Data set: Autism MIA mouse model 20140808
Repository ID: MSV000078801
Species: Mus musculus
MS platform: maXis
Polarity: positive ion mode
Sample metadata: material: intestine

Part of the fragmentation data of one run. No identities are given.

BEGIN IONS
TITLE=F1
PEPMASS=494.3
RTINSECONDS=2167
98.3 28
124.0 30
125.1 34
177.9 37
183.0 28
183.1 32
200.8 32
210.2 26
226.9 26
240.1 43
244.9 30
270.2 33
313.1 30
313.3 31
323.3 28
343.2 40
353.3 27
354.3 56
354.9 44
355.3 100
356.3 38
356.9 27
363.2 30
374.8 27
375.1 30
398.9 30
400.8 31
428.8 26
429.3 26
435.2 26
469.4 33
476.3 27
485.9 45
494.3 38
494.3 50
494.6 40
END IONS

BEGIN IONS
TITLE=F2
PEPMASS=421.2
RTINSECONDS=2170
80.5 12
105.1 15
109.1 18
132.9 18
133.1 17
148.5 28
159.5 10
184.1 16
190.1 14
196.1 16
203.1 8
221.1 18
221.1 14
222.9 17
224.9 14
231.1 8
240.9 18
245.2 13
262.7 7
285.1 14
320.2 14
321.1 12
337.0 20
338.2 18
348.9 16
352.3 10
362.3 18
363.2 15
376.2 10
383.9 14
388.8 21
419.2 18
419.3 20
421.2 100
421.3 20
421.3 14
END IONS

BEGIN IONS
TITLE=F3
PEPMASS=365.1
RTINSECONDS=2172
91.5 48
98.1 7
115.1 61
147.1 36
206.5 21
226.9 36
265.9 7
282.9 43
300.9 68
315.9 52
321.6 14
349.2 59
361.2 40
363.3 57
365.1 100
365.2 43
365.3 61
END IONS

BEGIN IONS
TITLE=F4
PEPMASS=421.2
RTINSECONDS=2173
119.1 9
125.5 8
141.1 8
147.0 14
147.0 8
148.0 7
149.0 9
151.0 8
153.0 9
155.0 9
163.1 11
173.0 8
189.0 8
197.1 10
211.1 9
231.2 9
240.9 9
247.2 9
252.6 9
257.1 10
273.1 8
279.2 9
280.9 8
282.1 10
285.2 9
308.9 15
322.1 14
349.5 10
355.1 8
360.9 7
374.9 8
388.3 7
419.2 8
419.3 15
419.4 8
421.2 100
END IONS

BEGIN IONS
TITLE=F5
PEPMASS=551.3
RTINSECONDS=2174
120.2 39
135.2 51
153.6 36
166.1 42
184.1 61
185.1 42
269.1 19
305.9 35
316.8 39
344.8 20
355.9 35
369.9 27
373.3 27
390.3 16
392.3 30
400.8 28
407.1 16
411.4 39
413.3 26
422.8 17
426.1 25
439.2 31
456.9 35
473.3 19
489.3 28
510.2 23
521.3 55
532.5 31
547.8 33
548.4 100
548.6 32
549.3 88
549.4 39
551.2 30
551.4 68
551.6 30
END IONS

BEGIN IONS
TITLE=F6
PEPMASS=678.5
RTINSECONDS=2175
110.2 20
133.1 17
159.1 18
177.1 18
179.1 25
184.1 100
192.1 15
208.6 18
219.6 20
228.2 15
233.0 15
249.2 25
252.7 19
261.0 15
271.0 18
280.3 16
285.2 16
292.7 14
303.2 18
381.3 15
406.9 16
417.7 18
426.1 18
433.2 16
474.9 14
563.4 20
588.8 17
605.3 18
614.6 18
633.2 17
639.7 14
642.4 20
644.4 21
675.5 22
676.4 15
678.5 31
END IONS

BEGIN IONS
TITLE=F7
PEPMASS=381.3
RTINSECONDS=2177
116.9 5
159.0 39
161.1 53
184.1 35
197.1 42
210.0 33
244.9 32
247.3 46
264.1 39
270.9 27
304.2 23
313.2 35
316.9 27
317.5 5
340.0 44
362.2 12
373.3 40
379.3 20
379.3 26
381.2 36
381.3 100
END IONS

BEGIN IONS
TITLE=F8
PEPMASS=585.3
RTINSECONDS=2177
99.8 9
110.3 9
133.3 12
147.0 21
158.1 14
158.1 10
185.0 8
187.1 8
199.1 9
231.0 10
240.1 14
257.1 11
266.3 13
272.1 10
286.1 10
299.1 100
300.1 14
301.1 9
325.3 9
385.8 10
395.3 9
400.9 10
404.3 9
404.8 14
421.3 11
441.3 10
501.4 11
525.3 13
527.3 8
543.3 9
543.3 9
582.3 9
582.9 12
583.4 9
585.3 11
585.4 17
END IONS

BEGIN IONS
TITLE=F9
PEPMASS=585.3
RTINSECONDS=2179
147.0 11
189.1 9
211.2 10
213.8 13
226.1 13
227.0 9
243.3 9
255.1 11
258.1 12
269.1 12
271.2 9
292.4 10
298.9 12
299.1 100
300.1 28
300.2 12
301.1 9
310.9 9
381.9 9
382.3 12
386.8 13
442.3 11
471.3 17
473.7 9
475.2 10
481.0 9
493.2 9
515.3 10
527.3 11
567.8 10
582.3 13
582.4 12
583.4 9
583.6 12
585.3 11
585.4 13
END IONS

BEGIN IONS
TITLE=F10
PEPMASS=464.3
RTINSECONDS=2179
146.5 7
184.1 43
210.1 47
213.1 36
234.3 32
257.9 38
282.3 43
339.3 29
376.9 46
380.8 52
385.2 31
386.2 49
390.3 31
391.7 69
391.9 18
396.2 36
399.3 100
399.3 43
423.3 18
425.3 43
435.4 31
436.3 43
447.3 34
453.2 38
453.2 13
462.3 34
464.3 79
END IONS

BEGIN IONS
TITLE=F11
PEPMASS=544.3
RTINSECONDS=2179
79.2 48
146.1 49
159.1 43
160.1 43
163.1 61
184.1 56
204.1 53
208.0 49
223.1 47
235.2 42
254.1 62
272.0 44
294.1 38
321.6 33
322.9 43
324.2 38
337.3 34
368.3 56
389.4 36
408.3 40
413.3 44
416.9 47
426.2 30
434.9 34
469.3 41
492.1 45
495.3 35
501.2 36
507.5 65
509.3 55
519.5 40
541.4 34
542.2 35
542.4 50
544.3 100
544.3 44
END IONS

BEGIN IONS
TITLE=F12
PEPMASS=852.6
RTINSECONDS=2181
80.6 42
183.7 22
184.1 100
337.2 24
369.1 22
374.9 42
430.8 27
463.1 24
503.0 26
534.3 29
535.4 31
536.8 29
544.3 25
616.3 24
629.8 22
657.5 28
658.8 36
671.6 24
691.5 26
696.9 24
712.6 24
723.5 24
755.1 27
756.7 22
762.2 27
777.3 37
782.5 35
789.7 25
804.0 22
806.9 27
807.4 23
826.8 25
835.5 25
835.6 24
850.6 38
851.1 25
END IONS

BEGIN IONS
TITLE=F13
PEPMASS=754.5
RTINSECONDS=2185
104.1 12
121.0 16
125.0 16
133.1 13
164.0 16
184.1 100
185.1 12
205.1 11
223.3 12
227.0 16
259.2 13
271.2 12
294.3 12
335.3 14
341.2 16
360.6 15
364.3 22
365.1 17
365.2 20
371.2 13
414.3 16
421.3 17
480.3 11
594.9 12
611.6 15
657.3 11
698.3 16
721.9 14
733.4 16
735.5 16
751.3 13
751.5 14
751.6 13
752.5 20
752.6 12
754.5 43
END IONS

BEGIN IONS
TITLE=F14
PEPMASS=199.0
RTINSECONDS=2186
61.3 20
68.5 26
72.8 28
76.2 29
99.1 30
125.9 33
131.0 23
138.0 5
146.0 30
149.0 76
151.0 37
154.0 16
154.1 36
157.0 26
159.0 36
159.0 20
171.1 33
174.0 38
175.0 32
177.0 33
184.1 26
189.0 23
197.1 35
199.0 100
199.1 12
199.1 23
END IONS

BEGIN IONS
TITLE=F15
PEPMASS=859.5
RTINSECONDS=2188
95.8 56
118.6 63
135.0 51
139.9 56
184.1 59
198.0 77
200.0 54
208.0 73
253.2 70
274.1 62
282.5 90
322.9 97
351.2 54
414.3 73
461.3 55
469.2 55
469.3 61
494.3 48
522.8 52
539.3 62
568.4 49
601.8 65
611.0 63
614.4 52
656.7 65
674.5 55
726.5 51
738.5 52
752.8 63
760.5 62
781.2 72
788.4 49
815.9 59
856.5 54
856.6 51
859.5 100
END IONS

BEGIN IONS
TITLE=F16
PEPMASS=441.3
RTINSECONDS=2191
98.1 11
107.6 14
181.4 10
188.2 9
193.9 10
213.1 11
218.9 8
257.9 9
286.3 8
301.1 8
310.9 10
317.2 8
319.1 10
321.5 7
326.9 13
331.2 7
371.2 14
375.2 8
381.2 10
385.0 11
393.9 10
397.2 11
399.2 12
408.3 8
430.3 11
433.8 10
438.3 11
438.8 14
439.2 7
439.3 11
440.9 9
441.3 100
441.3 9
441.4 8
441.4 21
END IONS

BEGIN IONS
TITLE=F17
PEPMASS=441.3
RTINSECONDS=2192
105.0 11
125.1 13
135.0 16
156.0 11
159.0 16
184.1 16
205.2 19
219.1 22
229.2 13
275.0 9
300.9 10
308.2 14
317.3 9
318.5 9
320.3 17
341.1 14
346.9 10
371.2 15
372.2 10
374.9 15
380.3 11
403.2 13
408.7 10
418.0 12
420.3 15
425.2 17
425.3 20
425.4 9
426.3 22
429.4 14
438.2 11
438.3 19
441.3 100
441.3 26
441.4 27
441.4 20
END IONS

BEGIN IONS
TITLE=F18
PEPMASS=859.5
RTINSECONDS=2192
81.9 27
137.2 24
184.1 31
185.1 24
208.0 19
262.1 27
266.7 26
388.2 25
429.3 32
445.3 21
461.3 24
465.2 22
477.8 24
561.3 23
592.7 21
648.5 20
649.5 19
651.5 21
659.3 28
665.5 23
666.5 21
673.5 23
675.8 24
702.3 25
713.5 34
724.8 23
806.4 23
824.5 20
837.7 25
843.4 22
855.6 19
856.6 29
857.6 24
857.6 23
859.5 100
859.7 24
END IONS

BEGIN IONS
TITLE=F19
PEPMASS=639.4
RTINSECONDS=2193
56.8 55
125.0 55
131.1 70
149.1 57
152.1 40
184.1 82
203.1 36
211.1 57
217.0 46
240.9 46
262.3 44
282.3 57
283.3 47
300.3 44
341.3 52
344.9 66
362.9 38
422.2 38
431.3 40
447.3 40
498.9 41
502.8 51
527.8 45
540.4 46
548.8 41
555.7 50
575.3 56
584.8 39
596.8 46
620.3 47
623.7 40
636.4 42
637.9 59
639.4 100
639.5 67
639.5 92
END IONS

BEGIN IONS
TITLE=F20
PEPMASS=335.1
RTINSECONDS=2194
60.1 4
91.1 40
109.1 34
159.0 33
197.2 28
215.8 22
224.2 28
268.0 22
299.1 27
304.9 24
332.3 8
333.3 23
333.3 28
335.1 100
335.2 17
335.3 21
END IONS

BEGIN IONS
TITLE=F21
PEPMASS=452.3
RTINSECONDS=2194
111.0 36
135.1 28
143.6 47
167.2 24
170.1 5
238.0 11
243.8 25
251.2 38
254.3 30
254.4 5
255.3 31
268.8 44
280.3 30
280.4 28
318.3 21
333.2 50
364.2 32
383.2 37
389.2 26
400.9 14
402.7 23
402.9 21
403.3 14
403.9 32
406.7 11
409.3 21
409.6 56
413.3 100
414.3 39
437.1 28
449.3 28
450.3 35
450.3 32
450.7 39
450.8 47
452.3 71
END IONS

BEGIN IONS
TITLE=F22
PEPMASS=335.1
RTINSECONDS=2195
71.5 9
87.4 6
91.1 17
135.0 17
139.1 17
147.1 26
184.1 14
203.0 17
210.1 6
228.2 19
232.9 22
241.3 17
256.9 18
267.5 5
279.3 14
290.9 18
332.2 16
333.2 18
335.1 100
END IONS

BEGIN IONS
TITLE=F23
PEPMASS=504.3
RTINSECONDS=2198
97.1 16
121.0 12
153.5 11
155.6 12
163.1 15
164.0 37
188.1 15
194.1 23
208.1 15
213.0 13
215.2 17
221.1 16
227.1 11
247.9 12
248.1 15
266.6 18
279.0 10
285.3 14
341.3 22
341.3 10
367.3 13
383.4 13
387.2 15
387.3 13
427.3 16
441.2 16
454.2 13
454.3 12
458.3 14
461.3 48
467.4 18
486.4 13
501.3 12
502.3 18
504.2 11
504.3 100
END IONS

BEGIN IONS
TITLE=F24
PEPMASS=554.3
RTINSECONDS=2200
107.1 18
121.0 21
126.0 20
147.1 20
164.0 26
171.1 23
195.0 24
222.9 28
229.1 22
240.1 22
277.8 29
286.2 24
300.3 22
303.2 18
322.9 18
373.6 18
391.3 25
391.3 24
435.3 21
452.4 18
459.2 22
499.3 29
510.3 19
522.3 20
534.3 18
536.5 18
547.3 25
551.4 100
551.5 25
552.2 19
552.3 24
552.3 23
554.3 21
554.4 45
554.5 18
554.7 20
END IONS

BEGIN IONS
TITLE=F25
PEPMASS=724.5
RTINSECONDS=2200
121.0 28
121.1 28
146.0 26
147.0 35
184.1 37
187.1 24
247.2 26
273.8 34
276.4 24
296.2 30
304.2 28
333.2 26
335.1 100
336.1 35
339.3 22
387.3 27
392.3 25
406.3 30
413.3 44
413.3 24
414.3 22
422.2 24
437.2 23
452.0 28
463.3 22
485.6 28
519.3 24
526.3 25
540.5 32
541.5 26
637.2 22
665.8 22
668.4 23
722.3 26
722.4 25
724.5 25
END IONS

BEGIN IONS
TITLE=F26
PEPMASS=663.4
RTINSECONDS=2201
104.1 23
147.0 41
168.0 44
184.1 72
201.6 35
225.1 46
273.1 27
275.1 34
277.2 26
299.1 25
305.7 39
338.2 42
454.4 24
480.3 26
483.2 31
485.8 34
521.2 34
526.3 60
526.4 28
527.3 28
529.3 27
530.8 24
582.7 32
593.3 24
596.4 25
596.5 23
621.9 39
644.6 25
659.3 23
660.4 43
661.3 27
661.4 37
661.5 23
661.6 24
663.2 28
663.4 100
END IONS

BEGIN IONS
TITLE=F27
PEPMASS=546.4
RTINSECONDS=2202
105.1 13
109.1 15
111.3 12
123.1 15
123.1 19
131.1 16
137.1 13
139.2 18
141.1 14
147.0 47
206.0 14
227.0 20
262.9 14
267.3 17
286.3 14
296.3 12
303.3 12
341.3 23
342.2 11
353.3 11
364.7 15
452.8 16
468.4 13
483.2 13
487.3 23
488.3 13
489.3 22
507.4 13
543.4 15
543.4 13
544.3 26
544.3 13
544.4 18
546.3 15
546.3 100
546.5 12
END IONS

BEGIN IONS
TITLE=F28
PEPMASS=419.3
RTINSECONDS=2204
93.1 10
149.0 12
149.1 11
153.0 14
172.1 4
174.0 10
184.1 18
191.1 11
218.9 9
221.1 11
221.1 16
230.5 12
240.9 14
263.0 10
296.7 16
310.3 4
322.8 11
330.9 9
331.3 12
333.2 13
339.1 13
340.3 7
352.3 10
358.3 10
359.2 11
362.3 9
370.9 13
399.8 11
416.3 12
416.7 4
417.2 8
417.3 12
417.5 6
419.2 8
419.3 100
END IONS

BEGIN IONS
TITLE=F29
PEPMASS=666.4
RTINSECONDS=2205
68.2 34
116.1 36
124.1 57
142.1 30
143.6 31
143.6 30
147.0 32
152.1 41
183.9 30
184.1 89
185.1 45
186.1 30
246.7 35
263.2 33
277.1 57
291.9 36
304.1 30
425.5 41
432.1 30
482.3 29
486.0 33
496.1 34
523.5 34
525.4 30
527.3 80
547.3 30
551.8 30
552.3 36
567.9 36
618.3 29
633.3 30
663.4 100
664.4 42
664.4 61
666.4 33
666.4 98
END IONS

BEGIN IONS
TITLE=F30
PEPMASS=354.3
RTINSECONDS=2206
46.9 32
88.0 27
111.1 25
113.1 16
144.7 14
151.4 9
169.4 14
177.1 19
179.2 35
191.1 14
195.9 28
217.3 17
219.1 18
223.2 18
239.9 16
240.9 27
247.2 18
255.4 18
262.3 15
291.2 21
295.3 18
307.2 29
311.3 19
312.9 14
313.3 75
314.3 16
316.2 16
331.3 100
332.3 16
334.3 28
341.3 14
349.3 29
354.1 21
354.3 24
354.3 24
354.4 16
END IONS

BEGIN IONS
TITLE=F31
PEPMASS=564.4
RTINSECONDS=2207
103.7 20
148.0 19
175.0 19
184.1 100
209.1 25
221.1 22
225.1 17
229.0 18
295.9 18
300.3 22
327.2 19
347.0 19
349.3 22
362.9 18
363.0 21
363.9 18
374.3 25
383.8 17
421.4 19
422.2 23
423.3 19
423.4 25
425.4 24
430.9 21
441.2 17
546.4 27
546.5 18
553.8 19
554.0 25
561.3 42
562.3 17
562.4 23
562.6 23
564.2 17
564.4 87
564.6 40
END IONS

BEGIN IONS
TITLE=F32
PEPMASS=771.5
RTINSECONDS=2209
109.1 13
121.1 22
147.0 15
147.4 25
177.1 21
184.1 30
186.1 16
219.1 14
233.6 27
239.1 19
246.6 19
267.3 18
277.2 17
281.2 16
358.2 13
376.9 19
381.3 13
381.3 14
381.4 18
382.4 17
390.3 17
411.1 14
413.3 44
524.4 13
627.5 18
629.5 20
629.7 16
630.6 16
670.7 14
712.5 14
750.6 13
768.6 15
769.5 20
771.5 100
771.6 15
771.7 15
END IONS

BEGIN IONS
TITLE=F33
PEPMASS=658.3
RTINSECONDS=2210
91.8 30
97.5 34
144.1 34
145.1 37
168.0 38
176.1 35
182.2 37
209.3 28
227.0 29
227.9 38
228.0 30
240.9 35
253.1 28
280.1 33
291.7 36
301.1 37
301.2 39
317.2 38
375.3 30
465.2 100
466.3 38
481.4 36
495.0 29
546.4 31
554.4 30
558.2 34
568.3 42
594.3 28
636.9 30
638.5 40
651.4 29
654.8 39
655.4 30
656.4 35
658.3 54
658.4 31
END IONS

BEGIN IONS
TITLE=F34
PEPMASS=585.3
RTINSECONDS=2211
45.9 25
64.0 33
114.1 23
146.1 29
177.1 27
191.1 24
212.1 34
225.0 21
226.1 30
238.7 26
240.1 31
255.2 23
282.3 20
283.8 23
284.3 21
299.1 100
300.1 29
300.2 28
344.1 28
373.7 26
409.5 20
422.8 24
467.8 23
473.2 25
477.3 22
496.4 38
521.8 21
527.3 23
549.7 21
556.9 21
582.4 22
582.4 21
583.4 29
583.5 25
584.9 21
585.4 45
END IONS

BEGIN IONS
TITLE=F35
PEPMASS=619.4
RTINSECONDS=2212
91.1 12
137.1 13
160.1 13
164.1 13
175.1 14
184.1 14
203.2 11
252.3 11
262.3 14
263.3 14
264.7 15
277.1 12
279.2 11
305.2 14
329.2 12
342.3 21
343.3 11
344.3 12
364.8 16
437.3 15
441.2 14
443.2 11
468.3 14
560.3 12
565.4 11
595.7 15
601.6 14
602.6 14
611.3 12
615.5 11
616.4 15
616.5 11
616.5 11
617.4 11
619.4 100
619.5 21
END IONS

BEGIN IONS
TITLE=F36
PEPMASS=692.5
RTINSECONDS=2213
97.1 39
147.0 32
172.1 42
184.1 64
199.1 37
208.1 40
233.1 29
260.7 43
303.2 30
305.2 34
305.2 35
388.2 40
413.3 36
415.3 35
431.3 33
441.2 31
460.3 34
466.2 32
491.8 29
509.5 33
513.4 35
535.3 43
544.3 29
608.4 38
614.3 36
626.7 38
651.6 39
655.4 31
658.4 34
675.4 28
676.8 28
689.5 50
689.5 29
690.9 29
692.4 32
692.5 100
END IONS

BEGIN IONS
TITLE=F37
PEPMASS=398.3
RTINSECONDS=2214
56.6 7
71.9 56
151.1 42
184.1 81
198.0 50
246.6 34
259.0 36
264.3 38
265.3 48
266.0 62
292.3 41
296.3 42
307.3 34
351.3 40
353.4 75
368.4 42
368.8 43
379.3 36
380.3 42
396.5 30
396.8 22
398.2 100
398.3 43
398.4 52
END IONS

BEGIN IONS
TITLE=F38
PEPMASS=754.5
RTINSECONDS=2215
50.8 20
101.1 19
155.0 15
159.0 15
184.1 100
191.1 19
201.0 17
253.1 18
253.3 18
303.2 19
311.5 16
312.5 18
345.2 21
362.9 16
364.3 15
367.2 32
392.3 15
413.3 17
421.2 18
439.7 17
486.8 14
488.3 14
502.2 15
506.8 15
515.4 15
591.6 14
608.4 22
632.5 14
642.8 17
670.3 14
685.8 17
728.9 16
751.5 15
751.6 14
752.5 14
754.5 36
END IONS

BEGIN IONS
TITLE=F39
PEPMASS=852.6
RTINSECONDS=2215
95.6 18
109.1 18
125.0 22
140.6 22
147.0 33
150.1 20
184.1 100
208.0 21
239.0 18
263.7 23
341.3 20
377.2 20
458.2 18
467.2 20
488.3 29
513.3 18
524.5 20
529.5 21
534.9 18
538.8 22
546.4 19
552.3 22
574.5 25
578.9 20
610.7 18
730.0 26
763.4 22
795.5 24
802.5 21
832.6 20
833.7 23
835.7 20
850.1 25
852.6 26
852.6 20
852.7 21
END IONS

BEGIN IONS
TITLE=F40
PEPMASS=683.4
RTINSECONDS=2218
60.7 26
118.1 24
133.1 23
147.0 44
147.0 23
151.1 32
159.0 22
164.0 21
184.1 49
185.1 22
214.1 21
217.1 25
240.9 20
255.1 25
256.1 21
273.8 31
293.1 22
336.9 25
341.3 21
346.1 21
356.7 21
388.1 20
487.3 21
488.3 19
491.9 21
500.6 25
505.3 20
544.3 20
555.8 22
560.0 28
573.4 22
652.9 25
680.4 20
681.4 20
683.4 100
683.7 20
END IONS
